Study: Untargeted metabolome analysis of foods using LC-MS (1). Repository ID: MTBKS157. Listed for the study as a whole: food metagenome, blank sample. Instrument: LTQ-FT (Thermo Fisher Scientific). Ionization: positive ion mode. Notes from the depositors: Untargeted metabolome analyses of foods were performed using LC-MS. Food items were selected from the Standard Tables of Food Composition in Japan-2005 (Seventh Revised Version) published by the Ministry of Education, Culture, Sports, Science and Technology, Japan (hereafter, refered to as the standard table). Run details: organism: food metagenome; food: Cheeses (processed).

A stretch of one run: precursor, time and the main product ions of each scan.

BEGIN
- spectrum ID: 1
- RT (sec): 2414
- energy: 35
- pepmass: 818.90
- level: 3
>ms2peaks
480.435[122]
577.310[234]
626.842[108]
627.526[155]
635.782[147]
644.497[448]
645.575[124]
685.195[331]
744.051[146]
752.697[351]
761.790[144]
801.444[466]
802.352[149]
810.184[999]
END

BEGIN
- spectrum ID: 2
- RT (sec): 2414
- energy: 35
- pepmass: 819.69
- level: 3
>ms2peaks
435.393[69]
549.322[76]
578.772[91]
594.477[59]
644.583[232]
645.549[168]
685.590[165]
744.168[170]
753.197[375]
762.062[85]
801.880[222]
802.638[61]
810.006[186]
810.641[999]
END

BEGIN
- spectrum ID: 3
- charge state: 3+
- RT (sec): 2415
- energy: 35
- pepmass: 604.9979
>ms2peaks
274.895[31]
292.137[93]
593.732[390]
733.049[76]
733.720[90]
761.573[999]
762.228[896]
763.465[35]
817.257[43]
END

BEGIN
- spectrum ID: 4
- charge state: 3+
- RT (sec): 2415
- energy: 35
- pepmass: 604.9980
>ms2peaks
292.211[45]
578.669[48]
593.605[217]
733.214[80]
761.741[999]
762.677[45]
END

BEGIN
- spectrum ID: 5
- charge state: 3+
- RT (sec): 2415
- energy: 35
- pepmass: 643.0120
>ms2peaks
292.128[77]
626.098[46]
627.189[38]
631.773[349]
633.660[58]
635.569[62]
685.152[49]
790.067[108]
790.764[70]
810.258[61]
818.551[942]
819.264[999]
1887.214[39]
1907.387[38]
END

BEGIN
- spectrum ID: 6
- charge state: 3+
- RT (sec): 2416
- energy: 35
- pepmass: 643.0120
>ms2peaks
292.120[52]
600.553[33]
615.502[32]
624.652[40]
631.663[279]
633.385[52]
635.549[35]
790.274[107]
810.278[50]
818.770[999]
END

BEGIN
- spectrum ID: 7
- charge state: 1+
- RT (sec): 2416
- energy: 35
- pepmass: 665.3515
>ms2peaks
240.029[172]
249.089[65]
258.141[107]
260.111[125]
277.046[127]
371.171[220]
389.206[210]
406.216[178]
517.241[90]
534.259[999]
619.290[68]
630.416[185]
647.310[481]
648.378[250]
END

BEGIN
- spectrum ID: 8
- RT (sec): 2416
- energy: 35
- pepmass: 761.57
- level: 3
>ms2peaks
367.190[258]
452.214[305]
464.157[383]
465.026[292]
480.327[608]
521.806[236]
530.397[999]
531.585[254]
549.130[422]
577.370[413]
578.664[506]
627.908[547]
628.566[306]
752.928[911]
END

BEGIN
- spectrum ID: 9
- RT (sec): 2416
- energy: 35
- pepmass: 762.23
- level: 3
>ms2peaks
339.130[285]
452.205[195]
464.223[344]
465.172[235]
480.386[355]
530.562[907]
531.775[413]
549.300[264]
577.380[521]
578.430[335]
594.305[193]
628.131[939]
744.345[261]
752.879[999]
END

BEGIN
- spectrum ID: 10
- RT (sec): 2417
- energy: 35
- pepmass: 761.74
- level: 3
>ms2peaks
339.086[262]
452.305[348]
464.168[272]
480.334[601]
530.519[999]
531.548[261]
577.411[587]
578.404[593]
594.449[247]
627.844[600]
628.526[477]
684.719[259]
752.639[673]
753.295[340]
END

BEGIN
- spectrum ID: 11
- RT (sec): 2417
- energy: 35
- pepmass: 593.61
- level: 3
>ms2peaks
297.343[79]
313.891[133]
399.341[137]
464.843[502]
465.579[125]
521.947[265]
524.205[451]
525.433[95]
544.944[142]
558.122[85]
570.736[124]
578.553[999]
581.615[101]
582.554[240]
END

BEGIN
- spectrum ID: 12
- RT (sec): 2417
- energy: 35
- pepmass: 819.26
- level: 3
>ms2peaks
464.240[67]
480.327[111]
549.432[69]
577.434[98]
627.457[107]
635.424[84]
644.505[338]
685.193[175]
743.807[171]
752.712[296]
801.294[284]
802.178[115]
810.029[999]
810.698[445]
END

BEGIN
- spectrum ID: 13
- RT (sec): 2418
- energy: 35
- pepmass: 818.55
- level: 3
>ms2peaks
464.248[209]
577.318[309]
578.905[210]
594.372[203]
627.459[260]
636.001[191]
644.532[758]
685.283[691]
752.430[331]
753.045[246]
800.967[188]
801.610[390]
809.582[291]
810.198[999]
END

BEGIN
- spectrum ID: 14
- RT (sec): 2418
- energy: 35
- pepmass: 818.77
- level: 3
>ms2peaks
464.258[101]
480.203[179]
549.476[119]
577.370[194]
627.539[137]
635.636[128]
644.509[539]
645.442[106]
684.967[183]
743.671[159]
752.847[388]
801.019[80]
801.781[267]
810.109[999]
END

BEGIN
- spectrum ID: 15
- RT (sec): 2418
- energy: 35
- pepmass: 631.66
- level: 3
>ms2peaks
314.220[489]
371.740[259]
521.978[999]
524.349[983]
578.695[341]
582.181[550]
587.871[330]
590.811[240]
593.525[310]
595.249[454]
596.425[389]
610.819[504]
614.155[243]
620.335[772]
END

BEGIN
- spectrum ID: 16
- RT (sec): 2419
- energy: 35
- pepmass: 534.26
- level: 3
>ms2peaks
223.183[124]
240.203[485]
241.185[56]
249.165[481]
258.020[999]
277.085[951]
360.868[53]
371.377[88]
387.973[98]
403.211[62]
406.265[799]
487.999[54]
506.243[165]
516.251[329]
END

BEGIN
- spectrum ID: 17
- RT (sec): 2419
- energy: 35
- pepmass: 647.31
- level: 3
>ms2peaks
243.011[171]
353.209[202]
388.385[186]
406.165[110]
432.111[138]
473.139[111]
499.164[187]
501.075[354]
516.145[187]
534.397[194]
612.215[135]
619.285[299]
629.486[999]
630.420[625]
END

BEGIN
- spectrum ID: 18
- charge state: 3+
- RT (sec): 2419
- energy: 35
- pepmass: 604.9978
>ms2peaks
292.148[62]
578.550[40]
593.674[231]
733.263[86]
761.784[999]
762.667[156]
817.306[33]
END

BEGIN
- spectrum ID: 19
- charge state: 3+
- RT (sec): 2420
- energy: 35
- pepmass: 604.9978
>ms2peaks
292.044[54]
593.599[197]
733.252[77]
761.700[999]
762.905[43]
END

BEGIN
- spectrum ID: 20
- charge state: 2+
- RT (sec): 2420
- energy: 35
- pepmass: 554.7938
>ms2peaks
263.157[347]
382.331[54]
433.902[53]
468.263[69]
481.551[187]
531.857[98]
546.158[107]
641.443[132]
691.508[79]
709.440[82]
756.510[68]
818.492[57]
846.506[999]
847.521[419]
END

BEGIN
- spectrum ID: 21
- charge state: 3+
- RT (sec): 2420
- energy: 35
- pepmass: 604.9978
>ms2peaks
292.140[65]
578.560[43]
593.394[85]
594.086[141]
733.339[100]
761.769[999]
762.612[132]
763.217[60]
END

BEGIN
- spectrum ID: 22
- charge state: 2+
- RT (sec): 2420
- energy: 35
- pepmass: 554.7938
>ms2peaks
263.105[334]
424.074[59]
468.380[50]
472.552[53]
481.574[171]
532.166[92]
546.150[141]
641.450[120]
691.543[66]
709.448[87]
818.478[56]
846.520[999]
847.550[385]
848.585[79]
END

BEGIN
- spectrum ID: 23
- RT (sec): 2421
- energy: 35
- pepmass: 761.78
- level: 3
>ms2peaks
365.239[244]
367.237[282]
435.288[281]
452.328[246]
464.219[280]
480.353[494]
530.456[999]
531.516[284]
549.314[260]
577.397[340]
578.314[259]
627.938[610]
628.594[350]
752.805[939]
END

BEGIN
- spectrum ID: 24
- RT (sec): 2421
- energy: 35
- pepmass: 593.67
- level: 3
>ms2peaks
297.309[123]
314.055[275]
465.029[870]
489.162[138]
491.364[96]
496.608[156]
507.238[117]
513.482[220]
522.032[538]
522.942[105]
524.373[424]
530.595[205]
578.531[999]
579.433[158]
END

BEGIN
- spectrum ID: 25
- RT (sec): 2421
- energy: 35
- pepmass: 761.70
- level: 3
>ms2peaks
452.285[284]
464.269[330]
480.384[412]
530.507[999]
531.599[163]
549.390[176]
576.382[187]
577.361[408]
578.380[187]
594.394[175]
627.894[404]
628.535[235]
645.453[175]
752.912[634]
END

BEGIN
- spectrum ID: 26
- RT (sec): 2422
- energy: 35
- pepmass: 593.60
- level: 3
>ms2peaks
256.793[150]
314.059[340]
464.925[606]
465.602[333]
489.402[124]
496.660[257]
521.935[284]
524.178[289]
525.263[131]
530.596[143]
578.392[999]
579.052[220]
579.953[127]
582.068[130]
END

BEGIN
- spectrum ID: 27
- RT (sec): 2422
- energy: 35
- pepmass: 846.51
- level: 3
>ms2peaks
379.319[44]
604.384[37]
605.487[87]
613.403[33]
622.493[55]
691.512[218]
709.538[85]
715.457[215]
733.493[240]
800.535[52]
818.586[999]
828.495[252]
829.649[72]
END

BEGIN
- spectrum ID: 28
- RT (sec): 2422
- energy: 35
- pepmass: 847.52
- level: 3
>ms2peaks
494.269[115]
605.547[106]
622.594[118]
623.469[60]
691.710[125]
692.602[272]
710.502[86]
716.530[124]
733.405[162]
734.392[235]
818.540[539]
819.650[999]
828.579[121]
829.598[490]
END

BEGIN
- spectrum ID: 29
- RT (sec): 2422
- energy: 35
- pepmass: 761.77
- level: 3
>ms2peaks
464.388[288]
480.244[553]
530.520[999]
531.489[233]
549.422[249]
577.523[566]
578.508[683]
594.360[353]
628.044[927]
645.544[286]
684.726[270]
744.357[298]
752.595[371]
753.344[347]
END

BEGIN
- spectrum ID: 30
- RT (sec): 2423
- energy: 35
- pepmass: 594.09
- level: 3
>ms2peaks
174.953[122]
297.050[105]
314.209[187]
465.139[975]
496.372[132]
497.256[128]
513.428[222]
522.390[228]
524.391[305]
530.328[140]
576.979[91]
578.344[999]
579.021[632]
582.078[338]
END
